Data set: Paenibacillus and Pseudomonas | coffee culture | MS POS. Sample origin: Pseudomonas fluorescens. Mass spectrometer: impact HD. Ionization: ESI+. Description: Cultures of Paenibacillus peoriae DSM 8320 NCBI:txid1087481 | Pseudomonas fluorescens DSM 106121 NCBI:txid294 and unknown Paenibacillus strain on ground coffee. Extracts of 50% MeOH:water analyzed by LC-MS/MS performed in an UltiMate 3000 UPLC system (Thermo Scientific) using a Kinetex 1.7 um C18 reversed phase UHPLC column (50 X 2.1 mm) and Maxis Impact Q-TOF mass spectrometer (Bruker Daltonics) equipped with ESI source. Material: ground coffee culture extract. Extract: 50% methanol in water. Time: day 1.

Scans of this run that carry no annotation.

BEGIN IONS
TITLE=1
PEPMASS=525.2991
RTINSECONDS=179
86.0491 32
110.0288 100
120.0398 11
158.0837 16
163.0068 13
209.0770 17
214.0805 15
227.0901 61
334.0958 17
366.1228 12
522.1768 33
523.1882 28
523.2260 30
525.2967 21
END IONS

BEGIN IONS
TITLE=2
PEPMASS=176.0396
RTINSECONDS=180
95.0036 37
120.0397 51
130.0270 85
131.0335 42
132.0420 50
133.0143 100
134.0231 65
136.0617 29
146.0248 31
148.0398 80
150.0196 29
160.0433 34
174.0609 95
176.0408 88
END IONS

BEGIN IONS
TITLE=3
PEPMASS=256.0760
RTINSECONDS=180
80.9847 22
181.0462 18
184.0449 22
186.0630 20
197.0546 21
200.0438 16
211.0607 17
212.0792 16
214.0612 18
238.0656 29
240.0786 33
254.0625 25
254.0977 42
256.0769 100
END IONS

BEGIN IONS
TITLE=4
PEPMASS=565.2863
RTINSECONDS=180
110.0290 91
155.0587 37
156.0433 78
159.0583 100
160.0613 11
187.0575 7
296.1338 10
324.1327 11
325.1161 12
342.1436 12
520.2636 14
563.2401 10
563.2953 8
565.2872 34
END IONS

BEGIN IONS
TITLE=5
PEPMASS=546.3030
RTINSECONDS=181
147.0096 2
163.0067 3
177.0253 2
195.0599 24
196.0614 3
211.1181 3
313.1635 5
366.2312 33
367.2355 7
384.2433 24
385.2470 7
543.2333 5
544.2050 7
546.3045 100
END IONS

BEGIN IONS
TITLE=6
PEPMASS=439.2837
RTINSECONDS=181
70.0134 21
86.0491 26
116.0296 21
120.0414 11
136.0377 13
183.1195 100
184.1228 15
211.1183 100
212.1218 12
229.1315 45
324.2134 14
326.1940 24
436.1776 12
437.1721 32
END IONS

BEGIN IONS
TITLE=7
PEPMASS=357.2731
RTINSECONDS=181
80.9847 17
86.0487 63
98.0513 66
108.0023 15
120.0408 25
163.0067 23
163.0912 18
176.0410 17
199.1527 33
216.0777 17
227.0954 15
338.1199 18
340.1404 17
355.1544 100
END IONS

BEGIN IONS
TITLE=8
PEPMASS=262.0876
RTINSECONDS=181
136.0379 38
148.0404 40
160.0420 54
164.0751 60
174.0586 38
176.0411 37
190.0569 42
202.0597 65
204.0750 39
216.0775 48
260.0727 48
260.1086 100
260.1431 66
262.0862 55
END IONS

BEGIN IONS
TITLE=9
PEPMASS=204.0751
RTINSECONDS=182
115.0125 27
116.0213 16
117.0288 22
122.0199 16
141.0333 15
144.0209 18
145.0287 44
160.0420 15
161.0499 15
162.0344 23
163.0428 25
178.0560 100
190.0350 12
204.0750 14
END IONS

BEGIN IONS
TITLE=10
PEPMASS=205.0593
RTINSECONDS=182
115.0130 37
116.0220 27
117.0287 40
122.0204 19
141.0337 20
144.0214 24
145.0294 50
160.0419 25
162.0352 28
163.0427 34
178.0557 79
187.0539 22
190.0343 21
205.0604 100
END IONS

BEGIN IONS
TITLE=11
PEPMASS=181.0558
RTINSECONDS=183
83.0000 27
91.0079 9
111.0020 70
121.0340 8
122.0438 8
135.0064 6
135.0555 7
136.0621 10
139.0020 100
139.0387 13
140.0075 8
150.0584 7
162.0601 7
181.0560 51
END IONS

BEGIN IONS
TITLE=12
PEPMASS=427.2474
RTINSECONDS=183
83.9957 8
86.0488 100
87.0520 10
183.1199 16
195.0590 15
197.1008 83
198.1039 11
203.1126 30
211.1184 10
225.0986 13
231.1477 8
328.2105 11
425.1680 15
425.2017 15
END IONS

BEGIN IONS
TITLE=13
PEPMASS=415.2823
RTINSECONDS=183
72.0297 39
86.0488 100
136.0370 24
143.0816 82
156.0659 20
157.1001 66
171.0819 73
185.0989 38
190.0570 21
195.0592 43
245.1637 47
255.0893 20
413.1686 70
413.1960 66
END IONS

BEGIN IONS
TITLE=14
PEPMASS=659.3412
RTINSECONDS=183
120.0403 25
141.0652 16
163.0054 18
169.0654 38
227.0790 26
344.1688 100
345.1728 18
491.2425 15
656.2505 24
656.2924 23
656.3293 23
657.2372 29
657.3237 43
659.3446 55
END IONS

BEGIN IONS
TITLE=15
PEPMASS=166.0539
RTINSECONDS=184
94.0187 5
104.0062 8
105.0134 7
109.0100 32
110.0171 4
122.0202 5
123.0033 5
124.0363 16
133.0146 53
134.0196 4
148.0409 100
149.0457 9
151.0289 10
166.0543 28
END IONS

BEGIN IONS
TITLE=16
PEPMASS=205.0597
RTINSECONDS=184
108.9857 61
115.0134 55
133.0145 47
134.0220 45
145.0303 46
147.0320 46
148.0409 100
159.0567 46
160.0435 95
161.0294 81
162.0598 44
178.0566 88
188.0405 46
205.0600 67
END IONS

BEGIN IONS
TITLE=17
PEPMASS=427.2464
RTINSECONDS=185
86.0485 100
120.0408 28
154.0886 24
159.0328 18
183.1197 22
195.0602 38
197.1014 78
203.1124 21
216.0974 58
231.0920 20
267.1308 35
313.1401 31
424.1682 21
425.1677 67
END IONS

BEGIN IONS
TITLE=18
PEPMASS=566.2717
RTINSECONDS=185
86.0499 17
110.0290 100
136.0377 12
155.0584 33
156.0427 77
159.0585 92
181.1419 15
195.0587 13
197.1015 18
520.2614 20
563.2205 21
564.2272 41
564.3325 23
566.2702 53
END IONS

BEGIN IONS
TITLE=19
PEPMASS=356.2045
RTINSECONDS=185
83.9963 23
86.0485 54
95.9996 24
98.0516 23
122.0572 28
148.0405 25
197.1007 39
310.1308 23
312.1467 25
331.1512 44
336.1098 25
338.1231 26
354.1220 100
354.1582 95
END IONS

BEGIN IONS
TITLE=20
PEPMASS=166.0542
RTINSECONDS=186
105.0137 9
109.0101 24
110.0178 11
120.0053 7
120.0411 9
122.0200 8
124.0374 23
133.0144 44
134.0176 8
147.0313 9
148.0408 100
149.0450 12
151.0290 13
166.0549 39
END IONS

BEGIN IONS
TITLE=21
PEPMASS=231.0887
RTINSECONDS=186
121.0365 32
122.0419 4
144.0447 4
146.0253 4
160.0426 5
172.0434 4
186.0621 4
199.0594 19
214.0547 5
215.0562 100
216.0634 48
217.0651 5
229.0791 4
231.0892 48
END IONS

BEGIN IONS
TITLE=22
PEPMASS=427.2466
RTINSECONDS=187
86.0489 100
120.0405 29
157.0997 47
185.0994 43
190.0576 20
195.0600 37
197.1007 47
231.0916 27
267.1261 25
281.1310 20
313.1389 33
424.1649 22
425.1689 61
425.2461 22
END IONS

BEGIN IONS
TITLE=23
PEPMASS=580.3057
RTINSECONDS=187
86.0486 18
110.0277 12
183.0829 50
197.1009 100
198.1039 12
211.0827 22
225.1000 61
228.1111 31
296.1818 14
407.2207 42
408.2235 12
452.2435 51
577.2327 12
578.2316 22
END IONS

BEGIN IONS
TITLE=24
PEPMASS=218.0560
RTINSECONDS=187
118.0241 47
144.0451 72
146.0250 100
148.0394 59
160.0421 67
162.0570 48
172.0450 66
174.0585 83
175.0658 57
176.0407 58
201.0788 53
216.0767 78
216.1132 91
218.0567 100
END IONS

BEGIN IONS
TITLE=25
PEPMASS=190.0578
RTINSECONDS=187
117.0184 25
118.0241 39
131.0347 30
133.0151 21
145.0354 21
146.0243 66
147.0326 80
160.0425 58
161.0496 30
162.0589 48
172.0442 23
175.0334 35
188.0426 22
190.0581 100
END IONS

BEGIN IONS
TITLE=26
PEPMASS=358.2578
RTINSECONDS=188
80.9846 4
86.0488 100
87.0516 6
120.0411 4
122.0198 3
132.0643 7
197.1017 9
199.1533 38
200.1564 5
226.0697 4
227.1507 5
245.1646 14
356.1380 13
356.1748 11
END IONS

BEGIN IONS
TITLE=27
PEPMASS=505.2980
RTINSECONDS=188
70.0131 6
141.0294 5
152.0728 49
153.0754 6
155.0482 3
180.0721 37
181.0756 4
183.1199 6
209.1026 10
211.1187 5
328.2093 4
406.2248 12
503.2141 4
505.2990 100
END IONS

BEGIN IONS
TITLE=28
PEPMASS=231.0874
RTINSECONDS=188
121.0362 31
160.0423 19
167.0525 16
173.0302 16
174.0359 22
186.0626 18
187.0680 19
188.0522 22
189.0593 19
190.0348 22
199.0605 21
201.0286 26
215.0566 100
216.0627 57
END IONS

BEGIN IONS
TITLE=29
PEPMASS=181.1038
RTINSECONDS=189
94.0210 3
95.0148 13
109.0336 15
110.0408 4
111.0497 20
123.0155 3
123.0262 4
125.0312 7
137.0334 8
138.0421 100
139.0020 5
139.0498 53
162.0568 3
181.1036 15
END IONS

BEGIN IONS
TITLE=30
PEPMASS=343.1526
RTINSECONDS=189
95.9992 63
120.0411 90
137.0243 59
146.0245 100
151.0449 36
160.0426 41
184.0682 77
188.0422 39
206.0527 49
282.0972 37
296.1130 38
341.1391 87
341.1736 72
343.1538 92
END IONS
